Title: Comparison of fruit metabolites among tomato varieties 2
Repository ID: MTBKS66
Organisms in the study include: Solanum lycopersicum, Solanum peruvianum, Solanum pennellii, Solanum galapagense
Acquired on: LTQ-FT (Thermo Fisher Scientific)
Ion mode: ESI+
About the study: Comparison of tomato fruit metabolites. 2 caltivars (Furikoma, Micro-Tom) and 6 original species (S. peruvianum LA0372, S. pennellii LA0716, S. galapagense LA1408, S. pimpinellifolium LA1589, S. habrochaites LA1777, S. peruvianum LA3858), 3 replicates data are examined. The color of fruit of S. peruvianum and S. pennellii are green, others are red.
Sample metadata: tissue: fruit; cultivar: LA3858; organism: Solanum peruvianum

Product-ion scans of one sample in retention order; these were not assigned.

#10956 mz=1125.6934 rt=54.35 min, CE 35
{"msms": [[995.6035, 3], [996.5894, 7], [1039.7181, 4], [1063.6509, 2], [1065.9606, 5], [1066.8278, 37], [1067.6367, 100], [1097.7294, 4], [1106.8854, 8], [1107.7028, 26]]}

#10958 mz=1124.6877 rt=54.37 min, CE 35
{"msms": [[864.5081, 2], [994.9658, 3], [995.6685, 6], [1038.6740, 3], [1065.7644, 28], [1066.6655, 100], [1067.6418, 5], [1096.5980, 4], [1105.7355, 4], [1106.6104, 25]]}

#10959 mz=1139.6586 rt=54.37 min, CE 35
{"msms": [[1010.5223, 5], [1053.5751, 3], [1081.5588, 100], [1082.5603, 3], [1111.7349, 3], [1121.5386, 40]]}

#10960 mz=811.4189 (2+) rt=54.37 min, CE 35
{"msms": [[666.5991, 12], [680.2961, 46], [680.9024, 15], [723.0947, 14], [736.8228, 100], [737.5198, 24], [788.5483, 23], [793.6900, 10], [1066.5522, 9], [1165.4672, 20]]}

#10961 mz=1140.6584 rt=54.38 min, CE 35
{"msms": [[1010.5344, 4], [1011.5151, 4], [1054.5497, 3], [1081.5463, 74], [1082.5581, 100], [1112.6636, 3], [1121.5573, 27], [1122.5599, 43]]}

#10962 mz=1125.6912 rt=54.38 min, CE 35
{"msms": [[995.4783, 7], [996.7101, 7], [1038.6299, 3], [1039.6663, 4], [1066.5823, 73], [1067.6228, 100], [1096.5897, 3], [1097.6139, 4], [1106.6390, 18], [1107.6213, 27]]}

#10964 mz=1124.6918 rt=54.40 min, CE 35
{"msms": [[994.5474, 4], [995.6005, 8], [1038.6360, 4], [1065.6484, 48], [1066.6165, 100], [1067.6564, 3], [1096.6450, 4], [1105.6385, 11], [1106.6141, 25]]}

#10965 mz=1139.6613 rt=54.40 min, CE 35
{"msms": [[1010.5200, 5], [1053.5468, 3], [1081.5190, 100], [1082.5972, 3], [1111.5656, 4], [1121.5752, 38]]}

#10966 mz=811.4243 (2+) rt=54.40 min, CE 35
{"msms": [[666.3812, 18], [680.4165, 63], [722.9301, 12], [736.4208, 23], [737.1186, 100], [788.5530, 22], [794.0334, 8], [1066.4802, 8], [1165.4971, 18], [1222.5344, 8]]}

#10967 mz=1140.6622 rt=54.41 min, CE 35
{"msms": [[1011.6365, 4], [1054.6193, 3], [1081.5181, 50], [1082.5769, 100], [1083.5027, 2], [1112.7200, 3], [1121.6516, 19], [1122.6143, 40]]}

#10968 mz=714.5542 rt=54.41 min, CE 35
{"msms": [[482.8008, 4], [512.0181, 5], [534.5568, 3], [549.4269, 8], [573.3291, 100], [599.3339, 7], [695.5976, 6], [696.4183, 18], [697.4137, 8], [698.5786, 3]]}

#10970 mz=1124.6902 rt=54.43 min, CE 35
{"msms": [[994.5582, 2], [995.6421, 8], [1038.6069, 4], [1065.6470, 28], [1066.6345, 100], [1067.5117, 3], [1096.5027, 3], [1105.8082, 8], [1106.6309, 24]]}

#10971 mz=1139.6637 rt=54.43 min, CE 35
{"msms": [[1010.4904, 4], [1053.5710, 3], [1081.5444, 100], [1082.6833, 2], [1111.5763, 3], [1121.5591, 37]]}

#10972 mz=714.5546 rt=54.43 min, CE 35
{"msms": [[501.4825, 6], [511.7260, 3], [534.3234, 6], [548.7918, 8], [549.5292, 6], [551.6520, 4], [573.3932, 100], [599.5862, 7], [696.3503, 24], [697.4918, 7]]}

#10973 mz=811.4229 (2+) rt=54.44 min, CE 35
{"msms": [[666.1638, 11], [679.9787, 19], [680.6365, 35], [723.1069, 12], [736.7918, 100], [737.4904, 41], [788.9686, 11], [793.6185, 10], [1165.5781, 19], [1222.4502, 10]]}

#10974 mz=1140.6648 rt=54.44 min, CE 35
{"msms": [[1010.5117, 4], [1011.5157, 4], [1053.5769, 2], [1054.5149, 3], [1081.5216, 77], [1082.5867, 100], [1111.5559, 3], [1112.6454, 4], [1121.6132, 27], [1122.5959, 44]]}

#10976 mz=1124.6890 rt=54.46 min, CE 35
{"msms": [[864.5308, 2], [995.6061, 7], [1038.5927, 3], [1065.7434, 17], [1066.6278, 100], [1067.5870, 4], [1096.6361, 3], [1106.0522, 5], [1106.6868, 23]]}

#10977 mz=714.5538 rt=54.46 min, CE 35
{"msms": [[534.3442, 6], [549.9017, 4], [551.5536, 3], [573.5041, 100], [599.4168, 4], [618.8138, 3], [683.1230, 4], [696.3467, 46], [697.2955, 12], [705.8602, 4]]}

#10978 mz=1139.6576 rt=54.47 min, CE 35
{"msms": [[1010.4576, 4], [1053.6516, 3], [1081.5562, 100], [1082.5625, 2], [1111.6650, 3], [1121.5687, 40]]}

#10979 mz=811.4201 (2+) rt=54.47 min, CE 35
{"msms": [[666.3914, 11], [679.8449, 9], [680.5219, 56], [722.8436, 15], [736.7793, 100], [737.4568, 34], [788.4779, 23], [1164.5480, 8], [1165.5134, 17], [1166.5938, 8]]}

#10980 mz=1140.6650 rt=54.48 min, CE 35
{"msms": [[1010.5242, 4], [1011.6367, 3], [1053.6193, 3], [1054.6619, 3], [1081.6033, 100], [1082.5637, 80], [1111.5143, 2], [1112.6042, 2], [1121.5782, 37], [1122.5839, 32]]}

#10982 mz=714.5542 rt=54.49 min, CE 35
{"msms": [[357.3066, 4], [501.5375, 6], [534.1312, 6], [573.4023, 100], [599.4200, 6], [665.1896, 5], [683.2230, 6], [696.3061, 73], [697.2658, 17], [706.2614, 5]]}

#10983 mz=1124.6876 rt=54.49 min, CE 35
{"msms": [[994.7509, 2], [995.6194, 7], [1038.6060, 5], [1065.7775, 28], [1066.6602, 100], [1067.5601, 4], [1096.7365, 3], [1105.8671, 5], [1106.6571, 24]]}

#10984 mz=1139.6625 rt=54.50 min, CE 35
{"msms": [[914.4978, 2], [1010.4456, 4], [1053.5579, 3], [1081.5194, 100], [1082.6775, 4], [1111.5366, 2], [1121.6088, 38]]}

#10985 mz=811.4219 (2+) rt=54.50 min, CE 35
{"msms": [[666.4763, 17], [679.9020, 16], [680.5193, 51], [722.8679, 13], [736.7770, 100], [737.4667, 29], [788.3349, 18], [788.9619, 8], [793.5229, 11], [1165.4954, 19]]}

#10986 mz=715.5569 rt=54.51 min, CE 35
{"msms": [[506.2133, 13], [511.4387, 5], [535.4329, 23], [553.7684, 6], [574.3895, 100], [585.4473, 6], [695.3958, 11], [697.2911, 90], [698.1428, 7], [706.0937, 9]]}

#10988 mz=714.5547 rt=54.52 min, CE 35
{"msms": [[501.2949, 6], [511.8616, 7], [534.1909, 12], [548.5815, 5], [573.4907, 100], [599.4201, 11], [664.7704, 7], [695.8334, 9], [696.4396, 63], [697.4002, 8]]}

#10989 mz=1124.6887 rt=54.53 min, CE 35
{"msms": [[864.4885, 2], [994.5779, 2], [995.6047, 7], [1038.7361, 3], [1065.5730, 21], [1066.5813, 100], [1067.6128, 3], [1096.7051, 4], [1105.7759, 6], [1106.6633, 22]]}

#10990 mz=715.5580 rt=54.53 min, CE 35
{"msms": [[501.3795, 10], [502.2894, 7], [534.4827, 7], [535.2856, 6], [548.6386, 12], [573.4940, 6], [574.4023, 100], [600.3461, 8], [697.3691, 60], [698.3887, 11]]}

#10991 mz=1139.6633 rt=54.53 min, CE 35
{"msms": [[1010.5715, 4], [1053.6028, 2], [1081.5667, 100], [1082.6257, 4], [1111.6562, 4], [1121.5764, 36]]}

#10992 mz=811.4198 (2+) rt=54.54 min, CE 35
{"msms": [[666.1796, 10], [680.2005, 44], [680.9888, 13], [722.7817, 9], [736.9554, 100], [788.2902, 14], [789.0154, 7], [793.5753, 8], [1164.6566, 7], [1165.5588, 14]]}

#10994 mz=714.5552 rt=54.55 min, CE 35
{"msms": [[378.9618, 5], [501.3941, 5], [519.3990, 6], [534.3152, 23], [553.6717, 6], [573.4490, 91], [599.4736, 4], [665.4048, 6], [683.0926, 6], [696.3715, 100]]}

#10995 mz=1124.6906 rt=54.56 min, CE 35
{"msms": [[995.6764, 8], [1038.6628, 4], [1065.9323, 17], [1066.6494, 100], [1067.7145, 4], [1096.7623, 3], [1106.5978, 30]]}

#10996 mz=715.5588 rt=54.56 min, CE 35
{"msms": [[394.3406, 7], [502.4816, 9], [534.3630, 10], [535.2437, 14], [573.4005, 11], [574.5132, 68], [684.4747, 7], [696.0438, 7], [697.3261, 100], [698.3947, 12]]}

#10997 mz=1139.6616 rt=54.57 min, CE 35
{"msms": [[1010.4728, 4], [1053.5746, 3], [1081.5631, 100], [1082.5231, 3], [1111.5334, 3], [1121.5632, 38]]}

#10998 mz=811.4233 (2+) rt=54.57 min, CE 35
{"msms": [[666.2838, 11], [680.2456, 45], [681.1020, 13], [722.7485, 8], [736.7855, 100], [737.5128, 40], [788.4621, 24], [794.0967, 9], [1164.5085, 8], [1165.4767, 16]]}

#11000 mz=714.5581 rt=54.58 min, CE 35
{"msms": [[483.5025, 8], [501.4352, 11], [534.3732, 33], [573.4747, 100], [599.4612, 10], [647.5508, 4], [683.1617, 4], [696.3787, 89], [697.5074, 9], [698.4339, 5]]}

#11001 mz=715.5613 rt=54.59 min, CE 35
{"msms": [[502.4882, 18], [534.9942, 21], [535.6512, 13], [573.3231, 11], [574.3990, 96], [600.4843, 8], [696.5404, 13], [697.3893, 100], [698.2315, 13], [699.2522, 9]]}

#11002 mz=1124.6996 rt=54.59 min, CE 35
{"msms": [[995.7135, 6], [1038.6040, 4], [1066.5156, 100], [1067.5138, 4], [1096.5559, 3], [1105.9241, 2], [1106.5964, 22]]}

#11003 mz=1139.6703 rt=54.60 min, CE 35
{"msms": [[1010.4764, 4], [1053.5815, 3], [1081.5447, 100], [1082.5356, 3], [1111.7126, 3], [1121.5917, 40], [1122.5652, 2]]}

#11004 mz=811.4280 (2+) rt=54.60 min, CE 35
{"msms": [[666.2023, 9], [680.2734, 36], [680.9808, 12], [722.9147, 12], [736.9112, 100], [788.3750, 15], [793.6800, 7], [1164.5579, 6], [1165.5323, 14], [1222.5637, 6]]}

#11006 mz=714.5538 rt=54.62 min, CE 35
{"msms": [[411.7400, 4], [465.4888, 4], [501.1932, 5], [516.4833, 4], [534.3478, 26], [552.0348, 6], [573.5244, 78], [647.4259, 5], [696.3934, 100], [697.3134, 4]]}

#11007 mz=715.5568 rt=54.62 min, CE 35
{"msms": [[466.2136, 6], [501.5576, 9], [502.3942, 14], [534.2790, 9], [535.5150, 16], [573.4000, 16], [574.4415, 91], [696.4482, 13], [697.3899, 100], [699.4897, 6]]}

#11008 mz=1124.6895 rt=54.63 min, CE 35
{"msms": [[994.9294, 3], [995.6575, 7], [1038.5968, 4], [1065.7465, 23], [1066.6271, 100], [1067.6843, 3], [1096.5537, 4], [1105.7551, 5], [1106.6506, 29]]}

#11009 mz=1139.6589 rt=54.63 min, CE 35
{"msms": [[1010.6156, 5], [1053.6528, 3], [1081.5674, 100], [1111.5090, 3], [1121.5769, 37]]}

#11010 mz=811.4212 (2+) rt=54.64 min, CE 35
{"msms": [[666.2803, 10], [680.2278, 50], [680.9734, 16], [722.7783, 11], [736.7597, 100], [737.4523, 32], [788.3637, 19], [794.1263, 9], [1164.4915, 8], [1165.5364, 18]]}

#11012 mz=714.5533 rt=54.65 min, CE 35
{"msms": [[465.5215, 4], [501.4428, 5], [516.4998, 4], [534.2956, 29], [549.3187, 4], [573.4006, 60], [599.1209, 4], [691.8528, 5], [696.2811, 100], [697.4557, 8]]}

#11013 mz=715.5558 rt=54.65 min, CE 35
{"msms": [[466.5260, 6], [502.6035, 6], [534.9163, 13], [535.6347, 10], [549.7532, 10], [573.1889, 24], [574.5129, 60], [597.3554, 6], [697.1735, 100], [698.3599, 9]]}

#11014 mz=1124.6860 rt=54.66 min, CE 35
{"msms": [[994.6501, 2], [995.5942, 7], [1038.6090, 4], [1065.8030, 28], [1066.6394, 100], [1067.6808, 4], [1096.6396, 4], [1105.7344, 6], [1106.6117, 26]]}

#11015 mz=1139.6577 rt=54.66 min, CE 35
{"msms": [[1010.4724, 4], [1053.5933, 3], [1081.5410, 100], [1082.5469, 3], [1111.6692, 3], [1121.5684, 40]]}

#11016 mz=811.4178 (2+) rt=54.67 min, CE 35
{"msms": [[666.3406, 13], [680.4446, 59], [722.7872, 9], [736.9435, 100], [788.5267, 21], [793.6806, 9], [1066.4331, 6], [1164.4795, 6], [1165.5325, 15], [1222.5754, 6]]}

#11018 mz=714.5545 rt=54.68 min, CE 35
{"msms": [[501.5018, 7], [519.4025, 6], [534.3464, 30], [552.0964, 5], [573.4622, 42], [599.4595, 3], [665.0599, 4], [695.7731, 11], [696.3950, 100], [697.3132, 5]]}

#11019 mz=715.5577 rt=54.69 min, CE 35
{"msms": [[317.0909, 7], [484.4943, 10], [502.1693, 13], [535.3677, 31], [573.4139, 11], [574.3661, 63], [600.2441, 7], [696.2609, 20], [697.2924, 100], [698.2628, 17]]}

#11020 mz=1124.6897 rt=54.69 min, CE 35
{"msms": [[995.6428, 7], [1038.6671, 4], [1065.8813, 15], [1066.6591, 100], [1067.6819, 3], [1096.6110, 3], [1106.6116, 28]]}

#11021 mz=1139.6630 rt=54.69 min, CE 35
{"msms": [[1010.4780, 5], [1053.5713, 4], [1081.5642, 100], [1082.5664, 3], [1111.6403, 3], [1121.5626, 40]]}

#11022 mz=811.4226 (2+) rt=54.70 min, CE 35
{"msms": [[666.5237, 14], [680.1834, 41], [680.9976, 20], [722.8521, 11], [736.7890, 100], [737.4525, 35], [788.4694, 24], [1066.4768, 9], [1165.5067, 17], [1222.6191, 9]]}

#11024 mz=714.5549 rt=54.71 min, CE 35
{"msms": [[483.2751, 4], [501.2386, 6], [512.6099, 3], [519.0967, 2], [534.4177, 31], [552.0377, 4], [573.3983, 43], [696.3346, 100], [697.3284, 3]]}

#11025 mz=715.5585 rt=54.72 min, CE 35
{"msms": [[501.2025, 6], [502.5485, 6], [534.6713, 8], [535.5382, 27], [552.4383, 7], [573.6954, 19], [574.5450, 78], [600.4493, 7], [696.5701, 9], [697.4169, 100]]}

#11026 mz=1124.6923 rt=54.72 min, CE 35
{"msms": [[864.5293, 2], [994.7858, 3], [995.5881, 7], [1038.6570, 4], [1065.7151, 34], [1066.5802, 100], [1067.5239, 3], [1096.6677, 4], [1105.7821, 8], [1106.6650, 25]]}

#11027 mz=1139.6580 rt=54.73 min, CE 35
{"msms": [[1010.6173, 5], [1053.5806, 4], [1081.5515, 100], [1082.6555, 4], [1111.4496, 3], [1121.5906, 43]]}

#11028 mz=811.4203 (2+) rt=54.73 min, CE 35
{"msms": [[666.2714, 19], [680.2614, 45], [680.9599, 17], [722.8293, 11], [736.7745, 100], [737.4721, 32], [788.4732, 23], [793.5591, 11], [1164.4878, 9], [1165.5315, 18]]}

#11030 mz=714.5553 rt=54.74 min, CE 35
{"msms": [[378.7499, 2], [501.5626, 4], [516.5897, 3], [534.4296, 26], [551.7426, 3], [552.4766, 4], [573.4814, 55], [663.5912, 4], [696.2940, 100], [697.0533, 4]]}

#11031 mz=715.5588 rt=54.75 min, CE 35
{"msms": [[484.7159, 17], [520.3016, 15], [535.2481, 15], [573.4875, 21], [574.5125, 80], [600.3137, 12], [602.3305, 11], [696.7772, 10], [697.4588, 100], [698.4396, 11]]}

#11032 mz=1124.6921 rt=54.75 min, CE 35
{"msms": [[864.5131, 2], [994.7867, 4], [995.5924, 5], [1038.6321, 4], [1065.5658, 20], [1066.5853, 100], [1067.5172, 4], [1096.5754, 4], [1105.5840, 5], [1106.6108, 25]]}

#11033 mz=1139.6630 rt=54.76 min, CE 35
{"msms": [[1010.4626, 5], [1053.5183, 3], [1081.4983, 100], [1082.5698, 3], [1111.6663, 2], [1121.5728, 40]]}

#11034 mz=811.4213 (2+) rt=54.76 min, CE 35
{"msms": [[666.2101, 15], [680.2629, 55], [681.0823, 14], [722.7883, 13], [736.7095, 100], [737.4427, 44], [788.4465, 25], [1164.4949, 10], [1165.5051, 21], [1222.5771, 10]]}

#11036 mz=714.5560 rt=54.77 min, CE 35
{"msms": [[465.7190, 3], [483.5781, 2], [501.4482, 3], [519.4801, 2], [534.2210, 27], [552.1805, 3], [573.4815, 47], [696.3272, 100], [697.5600, 2]]}

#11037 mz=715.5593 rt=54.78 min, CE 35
{"msms": [[394.2869, 5], [465.8110, 9], [502.5225, 4], [520.3763, 6], [535.3498, 19], [552.7300, 4], [573.3578, 4], [574.3793, 81], [696.8967, 11], [697.5300, 100]]}

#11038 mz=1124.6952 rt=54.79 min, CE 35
{"msms": [[995.6294, 7], [1038.5084, 5], [1065.7379, 17], [1066.6351, 100], [1067.6003, 4], [1096.6854, 3], [1105.7235, 3], [1106.6464, 23]]}

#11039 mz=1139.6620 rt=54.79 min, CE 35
{"msms": [[1010.5410, 4], [1053.5095, 3], [1081.5217, 100], [1082.5590, 3], [1111.6063, 3], [1121.5497, 39]]}

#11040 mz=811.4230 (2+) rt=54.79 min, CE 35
{"msms": [[666.2855, 16], [680.2441, 58], [680.9946, 20], [722.7621, 15], [736.7946, 100], [737.4594, 35], [788.4999, 25], [793.6421, 9], [1164.5953, 12], [1165.5940, 20]]}

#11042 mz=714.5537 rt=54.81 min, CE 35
{"msms": [[465.2021, 3], [484.6676, 3], [501.3460, 4], [534.3168, 30], [551.7814, 4], [573.3396, 53], [573.9645, 2], [668.2017, 2], [696.3514, 100], [697.5220, 4]]}

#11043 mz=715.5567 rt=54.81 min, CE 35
{"msms": [[393.9837, 6], [484.2190, 11], [520.4323, 7], [535.1921, 23], [549.0383, 10], [573.3062, 26], [574.5517, 78], [696.5014, 46], [697.3762, 100], [698.3298, 9]]}

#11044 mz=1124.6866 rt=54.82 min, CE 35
{"msms": [[864.4805, 3], [995.5763, 7], [1038.6775, 4], [1065.6636, 34], [1066.5682, 100], [1067.6033, 3], [1096.5361, 4], [1105.7305, 8], [1106.5798, 26]]}

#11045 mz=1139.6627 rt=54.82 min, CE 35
{"msms": [[1010.5242, 5], [1053.6359, 3], [1081.5627, 100], [1082.5242, 3], [1111.5844, 3], [1121.5779, 40]]}

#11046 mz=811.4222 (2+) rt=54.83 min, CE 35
{"msms": [[666.6598, 11], [680.2878, 52], [680.9961, 11], [722.8238, 15], [736.7654, 100], [737.4529, 29], [788.4653, 24], [1164.4353, 9], [1165.4778, 18], [1222.5710, 9]]}

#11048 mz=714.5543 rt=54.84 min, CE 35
{"msms": [[378.4313, 2], [501.3367, 6], [516.4927, 3], [519.1555, 2], [534.4002, 24], [573.4146, 48], [696.3242, 100], [697.3991, 2]]}

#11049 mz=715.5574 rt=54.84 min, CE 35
{"msms": [[377.0680, 5], [511.5433, 5], [518.8222, 5], [534.5301, 14], [535.3728, 17], [573.3603, 7], [574.4493, 40], [634.1029, 5], [697.2281, 100], [697.9857, 7]]}

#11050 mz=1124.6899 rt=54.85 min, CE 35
{"msms": [[995.5944, 7], [1038.6477, 3], [1066.5433, 100], [1067.7097, 3], [1096.5840, 3], [1106.5735, 23]]}

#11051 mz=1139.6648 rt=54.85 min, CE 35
{"msms": [[1010.5127, 5], [1053.5751, 3], [1081.5405, 100], [1082.5214, 5], [1111.5029, 2], [1121.5472, 38]]}

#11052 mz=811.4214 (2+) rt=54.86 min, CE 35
{"msms": [[666.1888, 15], [680.2552, 52], [680.9723, 15], [722.7827, 14], [736.7657, 100], [737.5392, 29], [788.2902, 15], [788.9957, 9], [1164.4719, 9], [1165.5662, 18]]}

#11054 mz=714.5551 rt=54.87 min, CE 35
{"msms": [[262.1420, 4], [519.3344, 3], [534.3196, 21], [551.8501, 7], [573.5284, 65], [599.4472, 7], [627.8277, 3], [667.6723, 4], [696.3174, 100], [705.2792, 5]]}

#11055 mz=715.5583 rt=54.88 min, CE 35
{"msms": [[498.6995, 4], [535.3474, 18], [543.4874, 4], [572.8931, 6], [573.8943, 8], [574.6401, 67], [669.9299, 5], [677.5887, 7], [696.6464, 8], [697.2899, 100]]}

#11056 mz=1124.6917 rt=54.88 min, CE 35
{"msms": [[864.3795, 3], [995.5852, 7], [1038.6279, 3], [1065.7565, 14], [1066.6449, 100], [1067.5936, 4], [1096.5920, 4], [1105.9738, 4], [1106.6509, 25]]}

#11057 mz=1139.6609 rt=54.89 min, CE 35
{"msms": [[1010.6411, 3], [1053.6089, 3], [1081.5623, 100], [1082.7322, 3], [1111.5472, 3], [1121.5957, 36]]}

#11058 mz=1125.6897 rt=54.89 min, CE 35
{"msms": [[995.7528, 4], [996.6998, 6], [1039.5908, 5], [1065.8638, 6], [1066.6638, 37], [1067.6254, 100], [1068.6521, 2], [1097.6748, 3], [1106.5853, 7], [1107.6055, 28]]}

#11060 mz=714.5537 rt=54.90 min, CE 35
{"msms": [[377.0411, 4], [501.3907, 3], [534.3000, 21], [548.9825, 2], [552.2027, 2], [573.4499, 59], [579.4039, 3], [667.8556, 3], [696.3907, 100], [697.3547, 4]]}

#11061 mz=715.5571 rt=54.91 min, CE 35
{"msms": [[502.3804, 5], [534.4046, 11], [535.2853, 18], [553.2561, 6], [554.0668, 5], [573.4404, 6], [574.4744, 38], [600.5342, 4], [697.3560, 100], [698.4206, 8]]}

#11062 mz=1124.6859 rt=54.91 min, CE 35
{"msms": [[864.5243, 2], [994.6567, 2], [995.5776, 7], [1038.6113, 3], [1065.5581, 23], [1066.5878, 100], [1067.5256, 4], [1096.6838, 3], [1105.6575, 4], [1106.6766, 27]]}

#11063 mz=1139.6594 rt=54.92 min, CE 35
{"msms": [[1010.3892, 3], [1053.5129, 4], [1081.5222, 100], [1082.7330, 2], [1111.6085, 4], [1121.5670, 38]]}

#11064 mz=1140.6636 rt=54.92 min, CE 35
{"msms": [[1010.4562, 4], [1011.5707, 5], [1053.5425, 2], [1054.6021, 2], [1081.5790, 75], [1082.5499, 100], [1111.7080, 3], [1112.7426, 3], [1121.5476, 28], [1122.5853, 38]]}

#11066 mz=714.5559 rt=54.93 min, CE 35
{"msms": [[501.4847, 6], [534.2707, 28], [534.9089, 3], [552.0562, 9], [553.7362, 3], [573.3383, 88], [599.2283, 7], [682.5508, 5], [696.3435, 100], [697.3742, 3]]}

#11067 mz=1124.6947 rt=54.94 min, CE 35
{"msms": [[994.8125, 2], [995.6542, 7], [1038.5905, 5], [1062.7704, 2], [1065.7000, 23], [1066.5984, 100], [1067.6340, 4], [1096.6250, 3], [1105.8843, 5], [1106.6624, 25]]}

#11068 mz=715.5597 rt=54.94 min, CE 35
{"msms": [[532.1873, 4], [535.2557, 22], [552.9053, 5], [573.8941, 33], [574.5524, 48], [580.6521, 9], [586.7610, 8], [600.4698, 5], [671.5771, 4], [697.2870, 100]]}

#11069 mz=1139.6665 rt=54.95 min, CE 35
{"msms": [[1010.4912, 4], [1053.5107, 3], [1081.5079, 100], [1082.6420, 3], [1111.6536, 3], [1121.6072, 37]]}

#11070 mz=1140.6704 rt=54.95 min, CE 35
{"msms": [[1011.6150, 3], [1054.6780, 2], [1081.7439, 12], [1082.6183, 100], [1083.6744, 3], [1112.6229, 3], [1122.0220, 6], [1122.6337, 36]]}

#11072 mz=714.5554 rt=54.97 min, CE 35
{"msms": [[501.1838, 4], [516.7172, 3], [520.6945, 3], [534.4327, 20], [549.3221, 5], [551.7946, 6], [573.5005, 85], [599.5358, 7], [696.3134, 100], [697.3889, 4]]}

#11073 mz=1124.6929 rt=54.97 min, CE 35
{"msms": [[864.5583, 2], [994.5718, 3], [995.6554, 8], [1038.5861, 4], [1065.7384, 44], [1066.6555, 100], [1067.6008, 3], [1096.6130, 4], [1105.7958, 8], [1106.6443, 26]]}

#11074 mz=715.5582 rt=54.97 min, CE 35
{"msms": [[444.0029, 8], [535.4256, 15], [542.3054, 11], [543.1575, 20], [573.4727, 19], [574.5488, 100], [600.6570, 11], [655.0279, 8], [697.3450, 87], [698.2625, 28]]}

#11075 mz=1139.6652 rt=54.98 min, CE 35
{"msms": [[1010.6255, 4], [1053.6587, 2], [1081.5408, 100], [1082.6233, 2], [1111.4868, 3], [1121.5264, 40]]}

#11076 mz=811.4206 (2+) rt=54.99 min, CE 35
{"msms": [[666.1916, 12], [680.2297, 49], [681.0191, 14], [723.0400, 20], [736.7624, 100], [737.5652, 37], [788.3632, 15], [1164.6116, 11], [1165.6382, 21], [1222.5864, 8]]}

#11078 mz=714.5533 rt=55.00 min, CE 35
{"msms": [[264.2324, 3], [512.4852, 2], [534.4391, 21], [542.4262, 3], [573.4474, 65], [585.2415, 3], [599.5345, 5], [696.3079, 100], [697.2924, 10], [706.1806, 4]]}

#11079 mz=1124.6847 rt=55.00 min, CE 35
{"msms": [[994.5796, 3], [995.5514, 8], [1037.8097, 2], [1038.6781, 3], [1065.6411, 41], [1066.6008, 100], [1067.5884, 2], [1096.6215, 3], [1105.7671, 11], [1106.6398, 23]]}

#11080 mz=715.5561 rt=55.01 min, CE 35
{"msms": [[474.8219, 4], [513.4108, 7], [534.8319, 4], [535.6678, 12], [573.9318, 19], [574.5455, 54], [600.5948, 6], [695.6917, 5], [697.3474, 100], [698.4326, 7]]}

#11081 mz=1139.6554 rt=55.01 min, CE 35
{"msms": [[1010.5668, 4], [1053.5969, 3], [1081.5566, 100], [1111.5916, 2], [1121.5637, 38]]}

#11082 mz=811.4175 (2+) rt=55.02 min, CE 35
{"msms": [[666.2755, 12], [680.3558, 55], [722.8472, 9], [727.9935, 6], [736.3781, 13], [737.1094, 100], [788.4445, 18], [794.0576, 6], [1164.4865, 9], [1165.5033, 16]]}

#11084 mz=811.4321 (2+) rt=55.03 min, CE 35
{"msms": [[666.2222, 13], [680.2546, 52], [680.9873, 16], [722.7798, 14], [728.0575, 9], [736.7640, 100], [737.4992, 38], [788.5640, 21], [1164.5234, 9], [1165.5145, 16]]}

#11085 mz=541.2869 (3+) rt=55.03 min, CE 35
{"msms": [[491.3422, 11], [497.8339, 4], [509.7422, 9], [525.7692, 6], [582.9421, 3], [626.3522, 2], [680.0663, 6], [736.5383, 100]]}

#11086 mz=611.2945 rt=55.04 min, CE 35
{"msms": [[195.0609, 12], [196.0374, 11], [397.2571, 43], [398.2554, 66], [399.2761, 99], [438.1749, 14], [448.1720, 23], [449.2295, 71], [450.2430, 100], [579.2661, 46]]}

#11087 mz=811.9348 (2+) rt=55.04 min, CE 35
{"msms": [[666.8665, 13], [680.1609, 25], [680.9389, 58], [723.5225, 15], [736.8920, 62], [737.5773, 100], [788.8240, 21], [794.0640, 15], [1165.5171, 13], [1166.5044, 17]]}

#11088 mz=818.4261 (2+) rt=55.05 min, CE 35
{"msms": [[666.0191, 28], [679.7952, 35], [680.4506, 19], [736.3517, 42], [736.9698, 17], [777.8198, 31], [786.6525, 100], [1065.4712, 18], [1164.4884, 36], [1165.5956, 20]]}

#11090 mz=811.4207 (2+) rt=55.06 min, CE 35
{"msms": [[666.2795, 11], [680.2234, 49], [681.0978, 18], [722.8464, 16], [736.7499, 100], [737.5450, 33], [788.3397, 17], [789.0630, 9], [1164.5159, 9], [1165.5742, 17]]}

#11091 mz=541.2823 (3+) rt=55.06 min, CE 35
{"msms": [[491.3533, 12], [497.8740, 3], [509.7269, 8], [525.6775, 7], [680.0507, 5], [736.5220, 100], [737.4376, 3]]}

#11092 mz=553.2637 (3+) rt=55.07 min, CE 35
{"msms": [[533.4391, 20], [538.2514, 16], [542.0984, 30], [575.4535, 42], [632.0211, 43], [676.2849, 17], [681.6762, 18], [690.5298, 100], [701.5318, 23], [733.0844, 27]]}

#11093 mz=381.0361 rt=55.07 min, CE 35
{"msms": [[311.9643, 33], [312.9837, 100]]}

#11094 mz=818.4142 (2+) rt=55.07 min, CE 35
{"msms": [[666.0405, 15], [680.0316, 58], [736.3279, 44], [736.9355, 23], [778.0209, 49], [786.5849, 100], [994.4472, 12], [1065.4777, 17], [1164.5643, 39], [1165.5155, 18]]}

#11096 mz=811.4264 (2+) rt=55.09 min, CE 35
{"msms": [[666.2606, 8], [680.2732, 38], [680.9088, 9], [723.0461, 11], [736.9178, 100], [788.5618, 19], [794.0767, 6], [1164.5260, 7], [1165.6052, 14], [1222.5968, 7]]}

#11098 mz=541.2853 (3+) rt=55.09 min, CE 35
{"msms": [[491.3583, 16], [497.8766, 4], [509.6902, 9], [525.7269, 7], [582.9601, 2], [679.8814, 4], [736.4886, 100], [737.4245, 2]]}
